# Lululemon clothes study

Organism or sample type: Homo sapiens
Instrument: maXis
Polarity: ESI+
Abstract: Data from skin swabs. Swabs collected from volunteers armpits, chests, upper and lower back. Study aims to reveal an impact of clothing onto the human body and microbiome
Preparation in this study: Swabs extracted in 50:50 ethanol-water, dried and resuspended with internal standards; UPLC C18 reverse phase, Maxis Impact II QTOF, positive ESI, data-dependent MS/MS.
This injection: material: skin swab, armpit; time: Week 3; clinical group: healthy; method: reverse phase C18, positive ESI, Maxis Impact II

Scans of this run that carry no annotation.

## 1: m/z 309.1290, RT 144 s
118.9942:9 121.0428:12 123.0823:10 126.0607:15 139.0243:7 139.0502:13 139.0760:7 153.0163:9 159.0785:7 165.0896:7 167.1404:14 179.0442:9 181.0456:8 202.0992:13 204.0744:8 208.0968:9 211.0345:17 219.1360:11 225.0866:12 227.1589:8 249.1045:8 265.1264:9 269.0646:12 291.1073:10 291.1345:11 292.0696:11 307.1599:8 309.1321:100

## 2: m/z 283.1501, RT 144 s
80.9417:12 97.0675:12 97.9898:13 101.0712:11 114.0906:14 127.0756:14 130.0562:17 159.0760:17 167.0426:12 167.1018:15 173.1014:11 183.0986:11 184.1078:13 191.1096:12 203.1367:14 207.1728:11 220.1395:15 222.1088:15 247.1189:15 249.1492:11 250.1491:12 265.1476:15 266.1451:12 267.1586:11 267.2676:13 268.1148:11 281.1388:14 283.1498:100

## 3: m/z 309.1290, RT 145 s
94.0309:8 112.9556:7 116.1205:7 134.0911:8 151.0741:7 152.0262:7 164.1138:7 169.0536:8 183.0261:11 203.1142:6 209.1613:7 211.0984:9 233.0498:6 247.1285:8 249.0482:7 249.1113:7 251.0889:8 251.1299:10 262.1035:7 263.1201:6 267.0857:8 273.1702:8 291.1348:7 293.1171:8 298.1010:7 299.1541:8 307.1847:7 309.1294:100

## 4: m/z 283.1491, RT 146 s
97.0659:10 99.0774:7 111.0821:7 116.0714:8 143.0691:6 151.1038:7 153.0094:8 155.1030:10 167.1050:7 173.0942:8 183.1020:8 199.1354:8 200.0413:7 206.0829:8 210.0442:7 216.1460:8 231.1330:10 240.1230:6 247.1699:6 249.1054:9 253.0499:8 254.1408:9 264.1296:7 265.1080:6 265.1430:19 266.1432:9 267.1257:10 283.1503:100

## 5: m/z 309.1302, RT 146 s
95.0885:8 103.0432:8 120.1531:8 134.9969:9 152.0773:8 159.0038:7 179.0529:8 193.1225:9 193.1447:6 198.9724:9 209.0640:7 231.0815:7 243.1320:9 244.1018:7 249.1136:9 250.1186:11 254.1567:7 264.1167:9 265.0950:8 267.1205:7 289.0834:9 291.1612:7 292.1763:7 293.0518:10 293.1107:8 293.1370:7 305.7770:8 309.1322:100

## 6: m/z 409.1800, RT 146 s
123.0762:6 124.0457:7 133.1040:9 146.0549:6 163.0801:7 177.0069:6 179.0849:5 193.0727:7 197.1087:7 198.1334:6 209.0786:16 209.1043:7 221.0994:6 221.1313:6 223.0961:10 225.1077:7 225.1239:7 229.0637:7 231.0664:8 244.0956:7 249.1369:7 268.0793:7 279.1604:7 305.1087:7 383.6891:7 389.1147:9 391.1799:6 409.1849:100

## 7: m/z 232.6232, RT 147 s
85.0271:52 101.0476:100 102.0912:48 116.0230:80 119.0859:45 129.0932:73 130.0544:90 133.0971:63 143.1049:65 144.0068:87 147.1230:58 158.0985:58 158.9959:68 162.0239:58 164.0275:52 173.0418:25 174.0939:68 175.0385:68 175.0780:48 189.0264:63 197.0809:80 207.1392:63 214.1072:80 216.1343:55 217.1456:50 222.0829:65 227.1298:52 228.1152:52

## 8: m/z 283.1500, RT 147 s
82.0421:6 123.0783:7 125.0569:6 125.0814:5 144.1071:7 149.0593:6 151.0915:6 155.0632:7 161.0973:8 169.0743:6 171.1241:6 173.1307:7 178.0974:9 183.1019:6 189.0849:7 195.1146:9 196.0755:6 197.1170:5 200.0393:8 202.0913:7 207.1333:6 249.1463:6 263.0495:6 264.3075:7 265.1417:10 265.1856:6 267.1220:6 283.1519:100

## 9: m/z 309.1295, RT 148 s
93.0680:9 107.0887:6 111.0799:8 116.0778:9 121.1045:6 137.0966:9 153.0488:6 169.0568:7 169.0827:6 181.0703:7 183.1504:7 184.1327:6 193.1086:7 195.0977:6 201.0919:6 219.1042:8 219.1485:6 234.1094:6 246.1532:6 249.1129:12 249.1367:7 266.1822:7 283.1713:6 293.1698:7 293.2152:6 299.1616:8 307.2585:6 309.1296:100

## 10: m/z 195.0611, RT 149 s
95.0438:8 119.0836:5 120.0825:8 123.0849:9 129.9907:7 137.0267:9 137.0593:6 137.0990:7 155.0756:6 176.0700:7 176.9855:7 177.0835:4 178.0840:7 179.0927:7 179.1140:7 195.0625:100

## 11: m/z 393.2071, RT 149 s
81.0710:7 116.0713:6 128.0792:9 130.1156:7 143.1214:7 149.0957:7 156.0782:13 157.0809:7 162.0186:8 164.0784:8 166.0844:8 169.0360:8 177.0120:7 193.0145:7 215.1398:7 221.0511:7 227.0545:9 228.1391:7 229.1358:7 235.0171:12 272.1710:7 275.1095:6 287.1698:7 304.0415:9 313.1581:8 315.1064:8 378.1694:7 393.2098:100

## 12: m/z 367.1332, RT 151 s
123.0782:30 128.1039:24 129.0591:24 150.0991:24 156.0790:28 165.0542:38 166.0869:25 180.1067:25 193.0475:25 195.0641:100 195.1005:27 196.0654:25 196.1032:25 197.0777:30 205.1260:27 209.0752:26 219.0186:32 235.1006:25 286.1379:26 331.1280:43 344.1362:38 344.9531:36 349.1305:29 350.1657:29 354.9594:35 365.1636:54 365.1995:27 367.1284:33

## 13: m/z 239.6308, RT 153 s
76.0403:75 85.0288:19 95.0730:15 97.0698:19 109.1054:22 111.1199:21 116.0162:62 129.0887:14 139.1143:34 144.0123:47 144.1000:21 145.1034:14 158.0960:25 162.0211:100 162.0504:15 162.1101:15 163.0223:17 163.0775:24 164.0184:37 169.1061:16 188.1179:42 193.1557:17 195.0591:19 199.0960:14 212.1042:17 230.1381:50 231.1175:27 238.1060:15

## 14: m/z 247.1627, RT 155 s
86.1009:15 95.0515:13 107.0577:13 109.1046:19 110.0642:11 111.0778:11 113.0637:13 128.0791:10 137.0243:10 153.0881:10 155.0954:14 159.0815:10 172.1310:12 173.1045:13 173.1299:19 175.1173:10 179.0660:15 183.1013:11 184.0543:16 193.0836:26 195.1367:10 211.1306:16 212.1273:14 228.0939:10 230.1135:14 231.1491:14 232.0844:11 247.1636:100

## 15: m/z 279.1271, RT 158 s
85.1003:9 86.0945:9 110.0327:9 113.0601:9 120.0798:83 120.1047:7 121.0847:7 127.0734:12 128.1127:7 134.0541:7 137.0986:8 138.0610:7 139.0526:14 173.0621:7 177.0687:10 187.0568:11 190.9995:9 199.1516:7 211.0201:9 213.1605:8 225.0927:9 234.1819:8 247.0520:14 260.1499:9 261.1112:9 263.1699:7 265.0574:11 279.1311:100

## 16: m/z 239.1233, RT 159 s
76.1107:3 99.0337:7 100.0848:6 110.0621:5 111.0819:6 114.0632:5 121.1000:3 123.0782:6 124.0411:1 125.0924:5 127.0736:7 131.0850:6 134.0774:6 163.0741:6 165.0951:8 177.0834:5 185.1148:4 195.1423:11 197.0441:6 197.0688:3 204.1318:5 211.1420:4 212.0284:5 221.1220:5 223.0892:4 223.1284:4 231.0526:6 239.1250:100

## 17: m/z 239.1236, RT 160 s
84.0840:8 99.0433:14 105.0337:12 107.0846:12 113.0850:9 123.0805:12 139.0765:9 159.1167:9 165.0979:8 169.9928:8 179.1061:9 196.1341:12 209.1157:9 220.1431:10 221.0571:11 221.1146:19 223.1049:9 223.1346:10 239.1253:100

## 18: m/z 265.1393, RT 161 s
82.0440:8 97.0285:7 120.0767:8 124.9901:9 136.1423:10 138.9990:10 141.0894:11 146.0717:7 157.0385:8 165.0979:8 173.0967:7 185.1123:8 189.0910:12 191.0659:13 195.0674:12 201.0989:11 203.0434:8 207.0976:46 221.0897:9 225.1113:9 225.1352:9 230.1348:10 235.0856:8 249.0884:9 249.1078:7 249.1461:17 251.0074:8 265.1431:100

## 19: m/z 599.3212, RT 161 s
166.0845:8 183.0938:7 190.0600:7 239.1303:7 242.1516:8 251.0673:7 251.1620:7 267.1546:9 282.1067:8 283.1523:9 289.1731:8 297.1672:11 302.1520:8 308.1599:7 309.1400:29 309.3007:7 311.1575:100 312.1693:19 313.1605:8 339.0205:8 353.0526:9 354.2323:8 359.2312:8 420.1836:7 438.2580:7 487.1882:7 521.1678:7 544.3287:9

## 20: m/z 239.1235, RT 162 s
95.0504:36 95.0826:28 97.0658:30 108.0325:48 109.0679:37 111.0736:39 125.0569:25 139.0482:29 146.0692:40 163.0730:52 163.0977:40 165.0850:22 165.1029:36 179.0927:29 182.0927:34 191.9424:33 193.0560:28 195.0561:24 197.1170:37 199.1183:41 203.1373:38 207.9883:20 220.1312:34 221.0570:38 221.0807:26 221.1014:26 222.1242:31 239.1254:100

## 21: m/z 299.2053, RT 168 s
102.0970:22 111.0815:24 118.0880:14 123.1090:12 126.1011:21 151.1133:17 155.0704:16 165.0873:17 182.0941:24 189.1315:31 190.1420:14 194.1557:16 200.1028:14 201.1069:14 203.1426:12 207.1014:16 216.1250:24 223.1342:13 245.1321:20 250.1526:15 257.0706:15 257.1204:22 265.2338:20 272.1476:13 281.1403:21 283.1663:18 285.1245:15 299.2097:100

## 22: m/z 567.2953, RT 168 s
129.0634:52 139.0504:19 171.0145:16 176.9958:17 198.0516:14 235.1278:17 240.1264:14 254.1656:14 257.1523:30 258.1501:17 268.0597:14 279.1310:21 285.0876:25 291.1314:16 309.1394:100 309.1784:15 310.1450:19 311.1511:50 311.1817:19 312.1595:26 313.1580:27 314.1769:16 321.1336:18 326.3327:14 395.0801:14 399.7289:15 439.1266:15 491.8754:18

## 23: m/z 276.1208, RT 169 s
99.0412:14 107.0491:9 111.0793:100 111.1130:11 112.0833:20 112.1103:16 116.0022:10 123.0601:14 127.0732:12 136.1115:9 151.0565:12 160.0266:10 169.0586:9 185.0210:12 187.0293:13 193.0551:14 202.0706:14 203.0301:10 221.0409:12 222.0372:12 241.1413:20 244.1005:10 246.0970:15 251.1026:17 269.1147:26 269.9338:13 270.1018:11 274.1909:11

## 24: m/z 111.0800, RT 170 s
83.0534:10 111.0808:100

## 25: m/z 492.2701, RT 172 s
84.0803:5 123.0474:7 133.0833:6 144.0952:5 162.0242:5 171.1428:8 172.0966:6 172.1184:6 178.0363:5 181.0495:5 211.0729:7 219.1191:5 233.0756:6 234.1309:5 251.1282:8 255.1592:26 263.1111:5 279.1369:15 295.1785:5 297.1454:6 301.0558:5 309.0766:5 318.2750:5 329.1466:5 408.1349:5 442.4748:5 485.2606:6 492.2760:100

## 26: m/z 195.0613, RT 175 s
110.0681:33 114.1289:51 135.0867:52 135.1191:22 169.8132:26 176.9797:42 177.0910:48 195.0577:100

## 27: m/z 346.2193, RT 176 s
85.0292:10 99.0703:14 105.0701:11 111.0838:9 113.0606:12 125.0966:10 133.0989:10 138.0633:11 167.1079:17 179.0544:24 189.0312:13 200.1618:10 202.1021:11 218.0996:10 221.1167:11 227.1410:11 232.1203:14 247.1158:9 269.0973:11 269.1355:9 270.1077:12 287.1353:10 308.1544:9 311.2115:11 325.0888:10 331.2180:13 344.0875:12 346.2174:100

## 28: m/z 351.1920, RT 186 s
100.0869:56 127.0738:58 137.1410:86 144.0091:72 146.0669:72 156.0718:64 162.0188:88 164.0198:100 173.0784:56 179.0741:56 187.0602:56 187.0819:78 194.0674:60 202.1338:56 203.0778:64 203.1005:56 221.1519:62 228.0610:82 236.1390:80 251.1684:66 256.1129:66 283.1848:66 316.1999:72 316.2318:84 332.1584:58 333.1846:78 334.1659:88 344.9683:60

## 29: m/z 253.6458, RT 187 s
76.0398:59 77.0447:21 81.0816:17 85.0288:17 109.0823:21 130.0427:26 144.0117:39 145.0151:19 162.0216:100 162.1131:18 162.1807:21 163.0250:19 164.0144:16 170.1250:20 171.0666:19 186.1294:21 187.1360:21 202.1315:68 203.1341:18 213.0996:19 217.1216:35 219.1068:17 227.1202:18 235.0880:19 237.1568:22 244.0981:19 244.1504:22 245.1346:21

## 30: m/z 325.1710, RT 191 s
97.0576:20 103.0549:19 113.0597:100 125.0988:19 129.0995:23 145.0980:23 155.1068:21 163.1151:21 165.1280:20 167.0915:21 169.0612:20 175.1123:20 183.0878:19 197.1136:21 207.0295:22 227.0419:22 264.1027:22 267.1517:20 268.0985:23 273.1798:20 291.1634:19 307.1741:77 308.2043:19 309.1675:38 309.2086:20 323.1460:23 323.1813:38 325.1686:78
